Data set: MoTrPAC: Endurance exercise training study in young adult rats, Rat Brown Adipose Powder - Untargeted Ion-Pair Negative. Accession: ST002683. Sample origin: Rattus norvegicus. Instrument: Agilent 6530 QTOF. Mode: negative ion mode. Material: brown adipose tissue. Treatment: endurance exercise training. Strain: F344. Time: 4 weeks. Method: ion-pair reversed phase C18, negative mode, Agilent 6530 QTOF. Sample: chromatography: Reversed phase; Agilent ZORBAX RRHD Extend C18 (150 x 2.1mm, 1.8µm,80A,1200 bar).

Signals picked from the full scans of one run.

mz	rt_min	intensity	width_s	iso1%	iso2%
532.926	1.96	3.3e3	17	-	-
450.922	1.96	2.6e3	15	-	-
518.951	1.96	2.4e3	20	-	-
554.976	1.96	2.4e3	14	-	-
210.922	1.96	2.3e3	28	-	-
478.987	1.98	3.7e3	20	-	-
557.972	1.98	2.8e3	14	-	-
480.985	2.00	1.1e4	19	-	-
422.998	2.00	4.7e3	19	-	-
580.984	2.00	3.8e3	20	-	-
374.927	2.00	3.3e3	16	-	-
340.995	2.00	2.9e3	22	-	-
658.942	2.00	2.8e3	19	-	-
514.955	2.00	2.5e3	16	-	-
703.002	2.00	2.4e3	13	-	-
738.955	2.00	2.4e3	13	-	-
639.975	2.00	2.2e3	12	-	-
475.973	2.00	2.2e3	28	-	-
621.000	2.01	4.7e3	15	-	-
476.966	2.01	4.7e3	20	-	-
510.934	2.01	4.3e3	15	-	-
318.976	2.01	3.7e3	22	-	-
656.952	2.01	3.7e3	19	-	-
490.964	2.01	3.4e3	9	-	-
552.887	2.01	3.3e3	15	-	-
714.959	2.01	3.1e3	17	-	-
334.975	2.01	3.1e3	14	-	-
616.927	2.01	2.8e3	14	-	-
534.924	2.01	2.7e3	18	-	-
396.876	2.01	2.6e3	15	-	-
408.962	2.01	2.4e3	10	-	-
587.002	2.01	2.3e3	26	-	-
436.947	2.01	2.3e3	22	-	-
590.942	2.01	2.3e3	12	-	-
594.936	2.01	2.3e3	14	-	-
412.935	2.01	2.2e3	11	-	-
692.914	2.01	2.2e3	13	-	-
456.996	2.03	9.7e3	18	-	-
316.979	2.03	8.0e3	23	-	-
562.988	2.03	4.4e3	18	-	-
576.945	2.03	3.8e3	15	47	-
315.001	2.03	3.3e3	12	-	-
232.870	2.03	3.2e3	20	-	-
674.941	2.03	2.9e3	13	-	-
627.017	2.03	2.8e3	19	-	-
550.891	2.03	2.5e3	16	-	-
494.940	2.03	2.5e3	13	-	-
644.989	2.03	2.4e3	16	-	-
550.955	2.03	2.4e3	26	-	-
680.960	2.03	2.3e3	17	-	-
432.949	2.03	2.2e3	7	-	-
556.972	2.05	1.1e4	18	-	-
538.999	2.05	8.0e3	18	-	-
638.974	2.05	6.6e3	17	-	-
375.019	2.05	6.5e3	6	-	-
397.003	2.05	6.1e3	11	22	-
558.967	2.05	5.7e3	16	-	-
387.027	2.05	4.8e3	28	-	-
516.955	2.05	4.6e3	18	38	-
492.952	2.05	4.4e3	17	-	-
321.019	2.05	3.8e3	8	-	-
378.907	2.05	3.6e3	14	-	-
332.975	2.05	3.5e3	11	-	-
640.970	2.05	3.4e3	17	-	-
614.926	2.05	3.2e3	15	-	-
410.941	2.05	3.0e3	14	-	-
293.021	2.05	2.9e3	10	-	-
732.933	2.05	2.9e3	16	-	-
512.935	2.05	2.8e3	11	-	-
560.987	2.05	2.7e3	19	-	-
508.935	2.05	2.6e3	6	-	-
232.999	2.05	2.4e3	9	-	-
352.946	2.05	2.4e3	27	-	-
545.016	2.06	5.8e3	18	-	-
434.951	2.06	5.3e3	19	-	-
414.976	2.06	4.8e3	8	-	-
250.972	2.06	4.5e3	11	-	-
496.971	2.06	4.3e3	10	-	-
394.963	2.06	3.4e3	21	-	-
720.975	2.06	3.0e3	20	-	-
252.968	2.06	2.8e3	12	-	-
223.020	2.06	2.7e3	27	-	-
564.987	2.06	2.4e3	13	-	-
554.982	2.06	2.4e3	9	-	-
452.922	2.06	2.2e3	8	-	-
469.031	2.06	2.2e3	23	-	-
474.968	2.08	1.1e4	19	-	-
392.965	2.08	7.4e3	21	-	-
416.975	2.08	5.7e3	16	-	-
592.938	2.08	3.6e3	18	38	-
296.900	2.08	3.3e3	17	-	-
632.955	2.08	3.1e3	18	-	-
235.979	2.08	2.7e3	18	-	-
650.928	2.08	2.6e3	20	-	-
662.988	2.08	2.2e3	16	-	-
135.031	2.10	8.7e3	14	-	-
378.011	2.11	3.4e3	8	-	-
420.059	2.13	7.4e3	8	-	-
442.042	2.13	4.9e3	7	-	-
460.012	2.13	2.8e3	6	-	-
344.071	2.13	2.7e3	11	-	-
284.051	2.13	2.6e3	10	-	-
502.059	2.13	2.3e3	8	-	-
338.056	2.15	1.0e4	12	-	-
356.029	2.15	5.5e3	11	-	-
513.113	2.15	2.8e3	10	-	-
438.033	2.15	2.5e3	9	-	-
366.054	2.15	2.3e3	6	-	-
497.150	2.16	3.2e3	9	-	-
509.105	2.18	3.5e3	10	-	-
548.154	2.18	3.0e3	8	-	-
399.099	2.18	2.9e3	7	-	-
586.182	2.18	2.7e3	8	-	-
202.048	2.18	2.6e3	11	-	-
449.082	2.18	2.3e3	9	-	-
437.166	2.18	2.2e3	9	-	-
289.184	2.20	1.0e4	7	-	-
491.132	2.20	7.3e3	11	23	-
189.097	2.20	7.0e3	8	-	-
339.163	2.20	6.7e3	7	-	-
427.102	2.20	6.1e3	9	-	-
418.145	2.20	5.1e3	8	-	-
633.277	2.20	4.2e3	7	29	-
580.169	2.20	3.9e3	9	-	-
683.263	2.20	3.9e3	8	-	-
392.153	2.20	3.2e3	7	-	-
500.170	2.20	3.0e3	7	-	-
429.098	2.20	2.9e3	10	-	-
256.094	2.20	2.8e3	16	-	-
551.142	2.20	2.5e3	8	-	-
361.141	2.20	2.5e3	6	-	-
598.137	2.20	2.4e3	5	-	-
440.122	2.20	2.4e3	6	-	-
358.026	2.20	2.3e3	10	-	-
265.044	2.20	2.3e3	7	-	-
250.951	2.20	2.2e3	11	-	-
486.221	2.21	9.6e3	7	22	-
262.069	2.21	8.2e3	12	-	-
430.223	2.21	7.7e3	7	-	-
530.191	2.21	7.5e3	8	36	32
436.242	2.21	7.2e3	7	-	-
562.205	2.21	6.5e3	8	31	-
498.174	2.21	5.9e3	6	-	-
639.297	2.21	4.3e3	6	-	-
319.984	2.21	3.7e3	9	-	-
467.047	2.21	3.3e3	26	-	-
454.214	2.21	3.2e3	5	-	-
644.207	2.21	3.0e3	8	-	-
342.173	2.21	3.0e3	8	-	-
398.061	2.21	2.9e3	9	-	-
651.250	2.21	2.9e3	6	-	-
492.240	2.21	2.9e3	5	-	-
473.063	2.21	2.6e3	11	-	-
531.086	2.21	2.6e3	8	-	-
601.269	2.21	2.6e3	4	-	-
715.281	2.21	2.6e3	6	-	-
638.093	2.21	2.3e3	8	-	-
620.119	2.21	2.3e3	20	-	-
415.147	2.23	7.5e3	10	21	-
304.103	2.23	6.3e3	10	-	-
568.223	2.23	4.4e3	8	-	-
354.083	2.23	4.2e3	9	-	-
405.105	2.23	4.0e3	9	-	-
689.283	2.23	3.4e3	6	-	-
573.135	2.23	3.0e3	11	-	-
327.063	2.23	3.0e3	9	-	-
384.133	2.23	3.0e3	8	-	-
765.271	2.23	2.4e3	6	-	-
317.101	2.23	2.2e3	5	-	-
451.164	2.23	2.2e3	8	-	-
380.090	2.25	2.4e3	12	-	-
408.214	2.26	3.6e3	4	-	-
325.042	2.26	3.5e3	6	-	-
236.003	2.26	2.9e3	12	-	-
326.989	2.26	2.3e3	14	-	-
424.138	2.28	2.5e3	6	-	-
462.096	2.28	2.3e3	4	-	-
463.013	2.30	6.5e3	6	-	-
556.974	2.30	5.1e3	9	-	-
143.992	2.30	4.3e3	7	-	-
638.977	2.30	3.3e3	4	-	-
710.051	2.30	2.9e3	12	-	-
616.092	2.30	2.5e3	13	-	-
558.970	2.30	2.3e3	6	-	-
634.064	2.30	2.2e3	5	-	-
546.042	2.31	5.1e3	25	-	-
480.985	2.31	4.7e3	8	-	-
610.074	2.31	2.5e3	5	-	-
482.981	2.31	2.4e3	5	-	-
488.049	2.31	2.2e3	5	-	-
552.059	2.33	5.1e3	27	32	57
446.066	2.33	4.6e3	27	-	-
699.117	2.33	3.7e3	22	-	-
611.179	2.33	3.4e3	12	-	-
692.085	2.33	2.7e3	8	-	-
384.146	2.33	2.7e3	13	-	-
630.042	2.33	2.6e3	8	-	-
646.023	2.33	2.3e3	21	-	-
781.122	2.33	2.1e3	12	-	-
529.176	2.35	5.7e3	18	-	-
623.133	2.35	5.3e3	21	-	-
464.037	2.35	5.1e3	23	-	-
605.159	2.35	5.1e3	20	-	-
599.142	2.35	3.2e3	21	-	-
776.209	2.35	3.1e3	11	-	-
625.130	2.35	3.0e3	12	-	-
687.163	2.35	2.8e3	20	-	-
705.137	2.35	2.5e3	22	-	-
466.035	2.35	2.4e3	24	-	-
388.052	2.36	9.6e3	24	-	-
541.129	2.36	9.0e3	12	27	-
390.049	2.36	4.3e3	23	-	-
453.194	2.36	4.1e3	10	-	-
617.113	2.36	4.0e3	20	-	-
547.150	2.36	3.8e3	10	-	-
110.025	2.36	3.6e3	14	-	-
753.327	2.36	3.1e3	7	-	-
770.188	2.36	3.0e3	18	-	-
682.255	2.36	2.9e3	14	-	-
453.085	2.36	2.8e3	24	-	-
696.205	2.36	2.7e3	10	-	-
631.217	2.36	2.7e3	8	-	-
539.127	2.36	2.5e3	18	-	-
200.057	2.36	2.4e3	13	-	-
758.236	2.36	2.2e3	17	-	-
523.156	2.38	1.1e4	12	28	-
423.083	2.38	8.1e3	9	29	-
600.250	2.38	7.4e3	9	-	-
570.142	2.38	6.1e3	8	-	-
277.083	2.38	5.9e3	9	-	-
588.113	2.38	5.8e3	8	45	70
371.188	2.38	5.6e3	10	-	-
576.161	2.38	5.5e3	9	-	-
310.151	2.38	5.3e3	9	-	-
747.306	2.38	4.5e3	8	-	-
594.134	2.38	3.8e3	8	-	-
605.286	2.38	3.8e3	6	-	-
368.077	2.38	3.7e3	11	-	-
824.397	2.38	3.6e3	5	-	-
538.216	2.38	3.5e3	7	-	-
741.286	2.38	3.3e3	6	-	-
606.275	2.38	3.2e3	6	-	-
847.281	2.38	3.2e3	8	-	-
295.204	2.38	2.9e3	6	-	-
534.215	2.38	2.9e3	8	-	-
441.054	2.38	2.8e3	7	-	-
457.126	2.38	2.7e3	12	-	-
918.354	2.38	2.7e3	6	-	-
563.166	2.38	2.5e3	7	-	-
841.261	2.38	2.5e3	7	-	-
696.275	2.38	2.5e3	7	-	-
719.086	2.38	2.3e3	8	-	-
752.219	2.38	2.3e3	8	-	-
690.187	2.38	2.3e3	6	-	-
294.095	2.39	1.1e4	20	-	-
665.303	2.39	1.1e4	7	36	-
601.272	2.39	1.1e4	6	36	44
612.202	2.39	9.1e3	9	30	41
607.292	2.39	9.0e3	6	27	40
136.108	2.39	8.7e3	9	-	-
417.065	2.39	8.4e3	10	32	-
595.338	2.39	8.1e3	6	-	-
683.276	2.39	7.5e3	7	29	49
671.322	2.39	7.4e3	8	-	-
742.396	2.39	7.0e3	6	-	-
736.377	2.39	6.9e3	6	30	-
465.145	2.39	5.8e3	10	-	-
524.264	2.39	5.7e3	8	-	-
754.348	2.39	5.5e3	6	50	-
765.279	2.39	5.1e3	6	39	56
689.295	2.39	5.0e3	8	-	-
535.110	2.39	5.0e3	11	-	-
676.233	2.39	4.7e3	10	-	-
452.211	2.39	4.7e3	5	-	-
435.038	2.39	4.5e3	9	33	60
836.350	2.39	4.5e3	6	-	-
303.044	2.39	4.2e3	12	-	-
818.379	2.39	4.2e3	6	-	-
760.367	2.39	4.1e3	6	-	-
748.413	2.39	3.6e3	6	-	-
677.254	2.39	3.6e3	6	-	-
588.212	2.39	3.6e3	9	-	-
723.220	2.39	3.4e3	6	-	-
889.451	2.39	3.4e3	4	-	-
677.342	2.39	3.4e3	6	-	-
759.259	2.39	3.2e3	6	55	-
748.322	2.39	3.2e3	5	-	-
463.142	2.39	2.9e3	9	-	-
456.120	2.39	2.9e3	5	-	-
528.198	2.39	2.9e3	6	-	-
842.370	2.39	2.9e3	5	-	-
375.121	2.39	2.9e3	5	-	-
533.203	2.39	2.9e3	7	-	-
613.311	2.39	2.8e3	5	-	-
385.142	2.39	2.8e3	8	-	-
771.298	2.39	2.7e3	7	-	-
317.102	2.39	2.7e3	10	-	-
659.285	2.39	2.7e3	7	-	-
432.031	2.39	2.6e3	6	-	-
424.142	2.39	2.5e3	6	-	-
812.361	2.39	2.5e3	4	-	-
691.291	2.39	2.5e3	6	-	-
687.290	2.39	2.5e3	4	-	-
895.473	2.39	2.5e3	4	-	-
460.234	2.39	2.4e3	4	-	-
380.134	2.39	2.4e3	6	-	-
599.267	2.39	2.3e3	5	-	-
445.192	2.39	2.3e3	5	-	-
743.188	2.39	2.3e3	4	-	-
558.165	2.39	2.2e3	6	-	-
720.266	2.39	2.2e3	5	-	-
215.065	2.41	8.7e3	10	-	-
536.218	2.41	8.2e3	8	-	-
454.216	2.41	8.1e3	7	34	45
270.005	2.41	7.1e3	10	-	-
115.921	2.41	5.5e3	16	-	-
383.143	2.41	5.2e3	8	-	-
218.111	2.41	5.0e3	19	-	-
246.028	2.41	4.9e3	21	-	-
549.215	2.41	4.5e3	8	-	-
561.171	2.41	4.3e3	9	-	-
517.040	2.41	4.2e3	12	-	-
618.222	2.41	4.0e3	8	-	-
741.192	2.41	4.0e3	7	-	-
688.187	2.41	3.9e3	10	-	-
358.234	2.41	3.6e3	11	-	-
747.208	2.41	3.2e3	4	-	-
670.215	2.41	2.9e3	10	-	-
131.945	2.41	2.9e3	17	-	-
714.245	2.41	2.7e3	6	-	-
448.280	2.41	2.6e3	5	-	-
523.060	2.41	2.5e3	9	-	-
381.136	2.41	2.4e3	8	-	-
643.173	2.41	2.3e3	11	-	-
352.009	2.41	2.3e3	19	-	-
604.077	2.41	2.3e3	15	-	-
594.230	2.43	9.8e3	10	33	-
114.934	2.43	7.0e3	17	-	-
100.934	2.43	6.2e3	17	-	-
694.206	2.43	5.3e3	10	-	-
606.181	2.43	3.7e3	9	-	-
213.094	2.43	3.4e3	12	-	-
517.139	2.43	3.4e3	21	-	-
312.069	2.43	3.0e3	20	-	-
625.201	2.43	2.8e3	11	-	-
397.141	2.43	2.8e3	8	-	-
288.178	2.43	2.7e3	7	-	-
700.228	2.43	2.7e3	10	-	-
402.159	2.43	2.6e3	10	-	-
610.200	2.43	2.6e3	8	-	-
670.118	2.43	2.6e3	9	-	-
271.006	2.43	2.5e3	18	-	-
394.072	2.43	2.4e3	22	-	-
535.199	2.43	2.3e3	19	-	-
616.219	2.43	2.2e3	6	-	-
487.089	2.43	2.2e3	8	-	-
499.069	2.44	4.0e3	14	-	-
543.126	2.44	3.8e3	13	-	-
478.141	2.44	3.6e3	13	-	-
430.078	2.44	3.5e3	12	-	-
303.943	2.44	3.5e3	16	-	-
345.991	2.44	3.2e3	19	-	-
472.125	2.44	2.8e3	14	-	-
131.916	2.44	2.8e3	19	-	-
512.080	2.44	2.5e3	13	-	-
483.140	2.44	2.2e3	10	-	-
681.142	2.44	2.2e3	22	-	-
132.924	2.46	9.0e3	18	-	-
470.056	2.46	8.5e3	25	27	41
376.098	2.46	7.4e3	25	-	-
487.131	2.46	4.9e3	13	-	-
505.086	2.46	2.6e3	10	-	-
385.946	2.46	2.3e3	18	-	-
452.083	2.48	1.1e4	27	-	-
534.085	2.48	6.4e3	9	-	-
458.102	2.48	4.9e3	25	-	-
111.021	2.48	4.0e3	15	-	-
528.069	2.48	3.7e3	23	-	-
548.037	2.48	3.0e3	10	-	-
371.083	2.48	2.9e3	23	-	-
634.062	2.48	2.7e3	7	-	-
554.056	2.48	2.6e3	7	-	-
412.068	2.48	2.6e3	9	-	-
427.995	2.48	2.6e3	7	-	-
564.020	2.48	2.5e3	19	-	-
494.072	2.48	2.5e3	9	-	-
554.127	2.48	2.4e3	5	-	-
476.075	2.48	2.4e3	21	-	-
468.053	2.48	2.3e3	6	-	-
615.003	2.48	2.1e3	4	-	-
359.003	2.49	1.1e4	11	17	88
325.065	2.49	8.4e3	9	-	-
628.044	2.49	4.7e3	21	38	51
441.008	2.49	4.3e3	8	-	-
118.929	2.49	3.9e3	17	-	-
401.052	2.49	3.7e3	10	-	-
423.032	2.49	3.3e3	6	-	-
467.949	2.49	3.0e3	6	-	-
616.086	2.49	2.9e3	6	-	-
443.001	2.49	2.7e3	6	-	-
